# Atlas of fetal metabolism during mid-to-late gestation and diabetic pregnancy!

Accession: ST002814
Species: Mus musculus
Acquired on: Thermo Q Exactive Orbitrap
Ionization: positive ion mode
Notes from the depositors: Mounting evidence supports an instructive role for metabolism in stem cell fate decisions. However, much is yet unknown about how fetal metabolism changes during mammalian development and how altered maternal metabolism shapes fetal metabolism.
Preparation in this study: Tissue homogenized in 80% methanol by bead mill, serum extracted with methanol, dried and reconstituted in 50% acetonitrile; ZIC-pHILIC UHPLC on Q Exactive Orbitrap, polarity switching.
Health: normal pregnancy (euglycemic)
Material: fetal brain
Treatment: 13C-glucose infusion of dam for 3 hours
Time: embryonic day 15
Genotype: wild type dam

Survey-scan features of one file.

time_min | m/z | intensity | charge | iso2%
4.75 | 177.112 | 1.7e4 | - | -
4.80 | 118.069 | 2.0e5 | 1 | -
4.80 | 150.039 | 1.7e5 | - | -
4.80 | 118.080 | 1.5e5 | - | -
4.80 | 193.094 | 1.2e5 | - | -
4.80 | 132.081 | 7.9e4 | - | -
4.80 | 206.053 | 6.0e4 | - | -
4.80 | 150.034 | 5.3e4 | - | -
4.80 | 132.092 | 4.1e4 | - | -
4.80 | 366.211 | 2.7e4 | - | -
4.80 | 172.040 | 2.5e4 | - | -
4.80 | 213.075 | 2.1e4 | - | -
4.80 | 74.097 | 1.9e4 | - | -
4.80 | 171.076 | 1.9e4 | - | -
4.86 | 151.058 | 1.5e5 | - | -
4.86 | 400.182 | 8.8e4 | - | -
4.86 | 338.137 | 7.6e4 | - | -
4.86 | 151.055 | 6.6e4 | - | -
4.86 | 204.144 | 6.3e4 | - | -
4.86 | 102.055 | 4.8e4 | - | -
4.86 | 194.022 | 4.5e4 | - | -
4.86 | 362.148 | 4.3e4 | - | -
4.86 | 321.201 | 3.6e4 | - | -
4.86 | 363.140 | 3.1e4 | - | -
4.86 | 170.042 | 3.0e4 | - | -
4.86 | 236.112 | 2.1e4 | - | -
4.86 | 207.126 | 1.6e4 | - | -
4.91 | 150.037 | 1.6e5 | - | -
4.91 | 150.064 | 1.4e5 | - | -
4.91 | 150.106 | 1.3e5 | - | -
4.91 | 418.138 | 1.1e5 | - | -
4.91 | 307.043 | 1.1e5 | - | -
4.91 | 235.164 | 9.8e4 | - | -
4.91 | 150.063 | 7.0e4 | - | -
4.91 | 388.189 | 5.9e4 | - | -
4.91 | 176.139 | 5.7e4 | - | -
4.91 | 227.063 | 4.6e4 | - | -
4.91 | 336.176 | 3.1e4 | - | -
4.91 | 172.060 | 2.8e4 | - | -
4.91 | 299.171 | 2.3e4 | - | -
4.91 | 288.191 | 2.0e4 | - | -
4.91 | 416.027 | 1.7e4 | - | -
4.96 | 150.008 | 1.7e5 | - | -
4.96 | 118.104 | 1.7e5 | - | -
4.96 | 341.134 | 1.4e5 | 1 | -
4.96 | 243.052 | 1.4e5 | - | -
4.96 | 119.016 | 9.3e4 | - | -
4.96 | 205.018 | 5.0e4 | - | -
4.96 | 354.132 | 2.4e4 | - | -
4.96 | 184.064 | 2.3e4 | - | -
4.96 | 159.076 | 2.2e4 | - | -
5.01 | 118.097 | 8.7e4 | - | -
5.01 | 372.150 | 7.6e4 | 1 | -
5.01 | 118.066 | 7.5e4 | - | -
5.01 | 136.042 | 6.4e4 | - | -
5.01 | 218.113 | 4.9e4 | - | -
5.01 | 375.201 | 4.4e4 | - | -
5.01 | 106.050 | 4.0e4 | - | -
5.01 | 201.196 | 3.5e4 | - | -
5.01 | 354.147 | 3.3e4 | - | -
5.01 | 406.181 | 2.9e4 | - | -
5.01 | 188.139 | 2.2e4 | - | -
5.01 | 336.191 | 2.1e4 | - | -
5.01 | 248.112 | 1.4e4 | - | -
5.07 | 146.060 | 2.0e5 | 1 | -
5.07 | 144.080 | 1.2e5 | - | -
5.07 | 132.065 | 9.4e4 | - | -
5.07 | 138.097 | 8.2e4 | - | -
5.07 | 159.091 | 8.1e4 | - | -
5.07 | 114.055 | 7.7e4 | - | -
5.07 | 150.076 | 5.8e4 | - | -
5.07 | 191.055 | 4.8e4 | - | -
5.07 | 308.159 | 4.1e4 | - | -
5.07 | 443.228 | 3.9e4 | - | -
5.07 | 182.048 | 3.4e4 | - | -
5.07 | 129.066 | 3.2e4 | - | -
5.07 | 404.984 | 3.1e4 | - | -
5.07 | 141.113 | 2.5e4 | - | -
5.07 | 308.144 | 2.2e4 | - | -
5.07 | 138.066 | 2.1e4 | - | -
5.07 | 290.268 | 2.0e4 | - | -
5.07 | 310.175 | 1.9e4 | - | -
5.12 | 146.081 | 1.0e5 | - | -
5.12 | 139.050 | 8.2e4 | - | -
5.12 | 212.011 | 7.9e4 | - | -
5.12 | 205.086 | 5.7e4 | - | -
5.12 | 170.060 | 5.0e4 | - | -
5.12 | 428.080 | 4.1e4 | - | -
5.12 | 176.128 | 3.9e4 | - | -
5.12 | 184.072 | 2.2e4 | - | -
5.12 | 224.185 | 2.1e4 | - | -
5.12 | 454.076 | 2.0e4 | - | -
5.12 | 456.102 | 1.9e4 | - | -
5.12 | 467.042 | 1.7e4 | - | -
5.12 | 178.086 | 1.7e4 | - | -
5.12 | 434.333 | 1.5e4 | - | -
5.17 | 261.144 | 1.5e5 | - | -
5.17 | 147.076 | 1.0e5 | - | -
5.17 | 261.084 | 8.0e4 | - | -
5.17 | 410.123 | 5.2e4 | - | -
5.17 | 232.117 | 3.7e4 | - | -
5.17 | 538.094 | 3.3e4 | - | -
5.17 | 450.095 | 3.1e4 | - | -
5.17 | 139.052 | 2.4e4 | - | -
5.17 | 249.030 | 2.2e4 | - | -
5.17 | 138.033 | 2.2e4 | - | -
5.17 | 171.137 | 1.9e4 | - | -
5.17 | 782.566 | 1.8e4 | - | -
5.17 | 213.159 | 1.4e4 | - | -
5.22 | 213.123 | 1.7e5 | - | -
5.22 | 245.160 | 1.5e5 | - | -
5.22 | 371.157 | 1.3e5 | 1 | -
5.22 | 239.008 | 1.2e5 | - | -
5.22 | 245.016 | 7.0e4 | - | -
5.22 | 322.052 | 6.8e4 | - | -
5.22 | 301.011 | 6.5e4 | - | -
5.22 | 199.063 | 6.1e4 | - | -
5.22 | 295.128 | 6.0e4 | - | -
5.22 | 119.070 | 5.8e4 | - | -
5.22 | 431.064 | 5.8e4 | - | -
5.22 | 501.055 | 5.6e4 | - | -
5.22 | 623.124 | 5.6e4 | - | -
5.22 | 483.118 | 5.5e4 | - | -
5.22 | 366.130 | 5.0e4 | - | -
5.22 | 509.041 | 4.8e4 | - | -
5.22 | 382.092 | 4.1e4 | - | -
5.22 | 439.052 | 3.9e4 | - | -
5.22 | 509.115 | 3.4e4 | - | -
5.22 | 165.031 | 2.7e4 | - | -
5.22 | 408.087 | 2.6e4 | - | -
5.22 | 275.159 | 2.4e4 | - | -
5.22 | 261.180 | 1.9e4 | - | -
5.22 | 231.170 | 1.9e4 | - | -
5.27 | 279.029 | 1.2e5 | - | -
5.27 | 445.060 | 1.0e5 | - | -
5.27 | 138.072 | 8.6e4 | - | -
5.27 | 645.105 | 8.4e4 | - | -
5.27 | 138.098 | 8.3e4 | - | -
5.27 | 327.007 | 7.7e4 | - | -
5.27 | 201.128 | 7.4e4 | - | -
5.27 | 138.036 | 6.8e4 | - | -
5.27 | 201.082 | 6.6e4 | - | -
5.27 | 232.094 | 6.5e4 | - | -
5.27 | 240.142 | 6.0e4 | - | -
5.27 | 201.019 | 5.8e4 | - | -
5.27 | 201.042 | 5.3e4 | - | -
5.27 | 412.139 | 4.9e4 | - | -
5.27 | 409.082 | 4.6e4 | - | -
5.27 | 527.051 | 4.5e4 | - | -
5.27 | 631.109 | 4.5e4 | - | -
5.27 | 200.974 | 4.4e4 | - | -
5.27 | 197.058 | 3.7e4 | - | -
5.27 | 380.130 | 3.7e4 | - | -
5.27 | 244.075 | 3.4e4 | - | -
5.27 | 82.989 | 3.1e4 | - | -
5.27 | 394.092 | 3.1e4 | - | -
5.27 | 512.098 | 3.0e4 | - | -
5.27 | 653.089 | 2.8e4 | - | -
5.27 | 287.015 | 2.8e4 | - | -
5.27 | 100.112 | 2.4e4 | - | -
5.27 | 134.158 | 1.9e4 | - | -
5.27 | 264.060 | 1.7e4 | - | -
5.27 | 134.100 | 1.6e4 | - | -
5.27 | 227.069 | 1.6e4 | - | -
5.27 | 189.148 | 1.6e4 | - | -
5.27 | 201.013 | 1.5e4 | - | -
5.33 | 222.097 | 2.1e5 | 1 | -
5.33 | 348.141 | 2.0e5 | - | -
5.33 | 212.177 | 1.4e5 | - | -
5.33 | 212.084 | 1.4e5 | - | -
5.33 | 212.086 | 1.2e5 | - | -
5.33 | 212.059 | 1.1e5 | - | -
5.33 | 212.105 | 1.0e5 | - | -
5.33 | 138.013 | 6.2e4 | - | -
5.33 | 244.195 | 4.9e4 | - | -
5.33 | 512.172 | 4.3e4 | - | -
5.33 | 452.122 | 4.1e4 | - | -
5.33 | 212.053 | 4.0e4 | - | -
5.33 | 260.069 | 3.9e4 | - | -
5.33 | 162.112 | 3.6e4 | - | -
5.33 | 448.181 | 3.4e4 | - | -
5.33 | 656.147 | 3.2e4 | - | -
5.33 | 278.134 | 2.9e4 | - | -
5.33 | 244.117 | 2.8e4 | - | -
5.33 | 238.128 | 2.7e4 | - | -
5.33 | 101.060 | 2.7e4 | - | -
5.33 | 146.027 | 2.3e4 | - | -
5.33 | 159.065 | 2.0e4 | - | -
5.33 | 206.066 | 1.8e4 | - | -
5.33 | 104.073 | 1.8e4 | - | -
5.33 | 148.144 | 1.7e4 | - | -
5.33 | 325.160 | 1.5e4 | - | -
5.33 | 151.096 | 1.3e4 | - | -
5.38 | 224.112 | 1.5e5 | - | -
5.38 | 204.086 | 9.9e4 | - | -
5.38 | 217.068 | 9.4e4 | - | -
5.38 | 238.074 | 7.9e4 | - | -
5.38 | 466.118 | 7.6e4 | - | -
5.38 | 216.097 | 6.9e4 | - | -
5.38 | 217.154 | 6.5e4 | - | -
5.38 | 245.089 | 6.5e4 | - | -
5.38 | 359.184 | 5.6e4 | - | -
5.38 | 188.128 | 5.4e4 | - | -
5.38 | 158.044 | 5.3e4 | - | -
5.38 | 276.195 | 4.5e4 | - | -
5.38 | 212.139 | 3.1e4 | - | -
5.38 | 348.066 | 3.0e4 | - | -
5.38 | 104.043 | 2.9e4 | - | -
5.38 | 237.196 | 2.8e4 | - | -
5.38 | 380.190 | 2.7e4 | - | -
5.38 | 246.133 | 2.6e4 | - | -
5.38 | 197.053 | 2.5e4 | - | -
5.38 | 134.076 | 2.3e4 | - | -
5.38 | 429.244 | 2.3e4 | - | -
5.38 | 529.218 | 2.2e4 | - | -
5.38 | 122.081 | 1.9e4 | - | -
5.38 | 230.113 | 1.6e4 | - | -
5.38 | 301.150 | 1.6e4 | - | -
5.38 | 180.159 | 1.5e4 | - | -
5.43 | 212.014 | 1.5e5 | - | -
5.43 | 212.112 | 1.2e5 | - | -
5.43 | 130.102 | 7.2e4 | - | -
5.43 | 396.107 | 6.5e4 | - | -
5.43 | 127.050 | 5.8e4 | - | -
5.43 | 243.990 | 5.8e4 | - | -
5.43 | 292.149 | 5.7e4 | - | -
5.43 | 312.164 | 5.6e4 | - | -
5.43 | 244.190 | 4.8e4 | - | -
5.43 | 422.104 | 3.9e4 | - | -
5.43 | 212.136 | 3.3e4 | - | -
5.43 | 177.087 | 2.9e4 | - | -
5.43 | 112.019 | 2.4e4 | - | -
5.43 | 112.064 | 2.4e4 | - | -
5.43 | 247.102 | 2.3e4 | - | -
5.43 | 391.181 | 2.3e4 | - | -
5.43 | 113.048 | 2.2e4 | - | -
5.43 | 500.295 | 2.2e4 | - | -
5.43 | 188.091 | 2.1e4 | - | -
5.43 | 347.155 | 2.0e4 | - | -
5.43 | 186.076 | 2.0e4 | - | -
5.48 | 118.101 | 1.9e5 | - | -
5.48 | 212.063 | 1.3e5 | - | -
5.48 | 212.105 | 1.3e5 | - | -
5.48 | 212.130 | 1.2e5 | - | -
5.48 | 356.217 | 1.1e5 | 1 | -
5.48 | 212.174 | 1.0e5 | - | -
5.48 | 130.080 | 9.0e4 | - | -
5.48 | 118.095 | 6.2e4 | - | -
5.48 | 398.166 | 4.0e4 | - | -
5.48 | 212.117 | 3.8e4 | - | -
5.48 | 339.175 | 3.7e4 | - | -
5.48 | 155.010 | 3.7e4 | - | -
5.48 | 118.105 | 3.6e4 | - | -
5.48 | 182.102 | 3.1e4 | - | -
5.48 | 435.207 | 2.6e4 | - | -
5.48 | 172.037 | 2.3e4 | - | -
5.48 | 104.099 | 2.1e4 | - | -
5.48 | 247.128 | 2.0e4 | - | -
5.48 | 198.123 | 1.9e4 | - | -
5.48 | 104.060 | 1.9e4 | - | -
5.48 | 353.191 | 1.8e4 | - | -
5.54 | 130.125 | 2.0e5 | - | -
5.54 | 130.070 | 1.3e5 | - | -
5.54 | 244.110 | 1.0e5 | - | -
5.54 | 304.149 | 7.0e4 | - | -
5.54 | 378.132 | 6.8e4 | - | -
5.54 | 266.123 | 6.1e4 | - | -
5.54 | 319.113 | 5.8e4 | - | -
5.54 | 130.066 | 5.6e4 | - | -
5.54 | 245.076 | 5.5e4 | - | -
5.54 | 351.175 | 4.7e4 | - | -
5.54 | 282.048 | 4.3e4 | - | -
5.54 | 130.076 | 3.9e4 | - | -
5.54 | 212.074 | 3.7e4 | - | -
5.54 | 334.175 | 3.6e4 | - | -
5.54 | 119.093 | 2.9e4 | - | -
5.54 | 272.088 | 2.7e4 | - | -
5.54 | 164.074 | 2.5e4 | - | -
5.54 | 482.154 | 2.0e4 | - | -
5.54 | 408.107 | 1.7e4 | - | -
5.54 | 442.254 | 1.1e4 | - | -
5.58 | 118.053 | 2.1e5 | - | -
5.58 | 267.058 | 2.0e5 | 1 | -
5.58 | 194.102 | 1.5e5 | 1 | 24
5.58 | 368.217 | 1.0e5 | - | -
5.58 | 300.191 | 1.0e5 | - | -
5.58 | 395.141 | 7.8e4 | - | -
5.58 | 269.135 | 5.6e4 | - | -
5.58 | 448.192 | 5.2e4 | - | -
5.58 | 216.123 | 5.1e4 | - | -
5.58 | 364.170 | 4.1e4 | - | -
5.58 | 200.121 | 3.7e4 | - | -
5.58 | 478.145 | 3.3e4 | - | -
5.58 | 212.078 | 3.1e4 | - | -
5.58 | 233.149 | 2.7e4 | - | -
5.58 | 352.170 | 2.3e4 | - | -
5.58 | 255.120 | 2.3e4 | - | -
5.58 | 283.032 | 2.1e4 | - | -
5.58 | 357.201 | 1.8e4 | - | -
5.58 | 472.203 | 1.7e4 | - | -
5.64 | 281.135 | 2.0e5 | - | -
5.64 | 259.164 | 6.0e4 | - | -
5.64 | 70.065 | 5.0e4 | - | -
5.64 | 235.092 | 3.4e4 | - | -
5.64 | 130.094 | 3.1e4 | - | -
5.64 | 477.161 | 3.1e4 | - | -
5.64 | 170.034 | 2.4e4 | - | -
5.64 | 323.162 | 2.0e4 | - | -
5.64 | 104.043 | 1.8e4 | - | -
5.69 | 117.067 | 1.2e5 | - | -
5.69 | 130.090 | 9.5e4 | - | -
5.69 | 244.128 | 4.8e4 | - | -
5.69 | 786.162 | 4.7e4 | - | -
5.69 | 171.089 | 3.4e4 | - | -
5.69 | 174.050 | 3.3e4 | - | -
5.69 | 413.177 | 2.4e4 | - | -
5.69 | 112.076 | 2.2e4 | - | -
5.69 | 145.097 | 1.9e4 | - | -
5.69 | 133.079 | 1.8e4 | - | -
5.74 | 359.155 | 1.9e5 | 1 | -
5.74 | 166.072 | 1.8e5 | - | -
5.74 | 316.115 | 7.8e4 | - | -
5.74 | 262.139 | 7.4e4 | - | -
5.74 | 152.068 | 5.6e4 | - | -
5.74 | 257.073 | 4.1e4 | - | -
5.74 | 252.108 | 3.8e4 | - | -
5.79 | 267.119 | 1.7e5 | 1 | -
5.79 | 381.179 | 3.2e4 | - | -
5.79 | 224.058 | 2.4e4 | - | -
5.79 | 190.012 | 2.0e4 | - | -
5.79 | 186.123 | 1.9e4 | - | -
5.85 | 174.038 | 6.6e4 | - | -
5.85 | 215.139 | 3.8e4 | - | -
5.85 | 203.102 | 3.8e4 | - | -
5.85 | 445.163 | 2.9e4 | - | -
5.85 | 73.076 | 2.8e4 | - | -
5.85 | 350.154 | 2.8e4 | - | -
5.90 | 160.096 | 1.7e5 | - | -
5.90 | 117.059 | 1.1e5 | - | -
5.90 | 231.170 | 1.0e5 | - | -
5.90 | 387.141 | 8.6e4 | - | -
5.90 | 157.097 | 8.1e4 | - | -
5.90 | 253.115 | 8.0e4 | - | -
5.90 | 123.044 | 7.1e4 | - | -
5.90 | 498.279 | 6.5e4 | - | -
5.90 | 420.318 | 5.9e4 | - | -
5.90 | 136.021 | 5.0e4 | - | -
5.90 | 119.074 | 4.9e4 | - | -
5.90 | 155.042 | 4.6e4 | - | -
5.90 | 119.046 | 4.2e4 | - | -
5.90 | 227.138 | 3.0e4 | - | -
5.90 | 140.059 | 2.8e4 | - | -
5.90 | 71.073 | 1.7e4 | - | -
5.95 | 354.201 | 1.7e5 | 1 | -
5.95 | 272.079 | 1.7e5 | - | -
5.95 | 234.143 | 1.5e5 | - | -
5.95 | 219.133 | 1.3e5 | - | -
5.95 | 286.175 | 1.2e5 | 1 | -
5.95 | 309.147 | 1.0e5 | - | -
5.95 | 147.044 | 9.3e4 | - | -
5.95 | 160.034 | 9.2e4 | - | -
5.95 | 254.123 | 9.0e4 | - | -
5.95 | 350.101 | 9.0e4 | - | -
5.95 | 154.026 | 8.0e4 | - | -
5.95 | 226.044 | 7.9e4 | - | -
5.95 | 119.049 | 7.4e4 | - | -
5.95 | 212.175 | 7.4e4 | - | -
5.95 | 330.168 | 7.0e4 | - | -
5.95 | 235.147 | 5.8e4 | - | -
5.95 | 123.040 | 4.9e4 | - | -
5.95 | 119.075 | 4.6e4 | - | -
5.95 | 232.131 | 4.3e4 | - | -
5.95 | 152.070 | 4.3e4 | - | -
5.95 | 337.159 | 4.2e4 | - | -
5.95 | 279.100 | 3.9e4 | - | -
5.95 | 182.146 | 3.5e4 | - | -
5.95 | 174.033 | 3.0e4 | - | -
5.95 | 196.080 | 2.2e4 | - | -
6.01 | 198.088 | 1.9e5 | - | -
6.01 | 229.154 | 1.6e5 | - | -
6.01 | 297.144 | 7.6e4 | - | -
6.01 | 371.112 | 6.6e4 | - | -
6.01 | 284.098 | 6.4e4 | - | -
6.01 | 204.063 | 5.5e4 | - | -
6.01 | 369.212 | 5.4e4 | - | -
6.01 | 174.148 | 4.2e4 | - | -
6.01 | 306.080 | 3.5e4 | - | -
6.01 | 416.026 | 2.3e4 | - | -
6.06 | 158.092 | 1.9e5 | - | -
6.06 | 144.065 | 5.6e4 | - | -
6.06 | 190.143 | 3.6e4 | - | -
6.06 | 100.076 | 3.1e4 | - | -
6.11 | 188.035 | 1.1e5 | - | -
6.11 | 117.087 | 1.1e5 | - | -
6.11 | 116.097 | 6.5e4 | - | -
6.11 | 182.054 | 2.4e4 | - | -
6.11 | 330.157 | 2.2e4 | - | -
6.16 | 364.116 | 4.1e4 | - | -
6.16 | 231.143 | 2.6e4 | - | -
6.21 | 160.126 | 2.1e5 | - | -
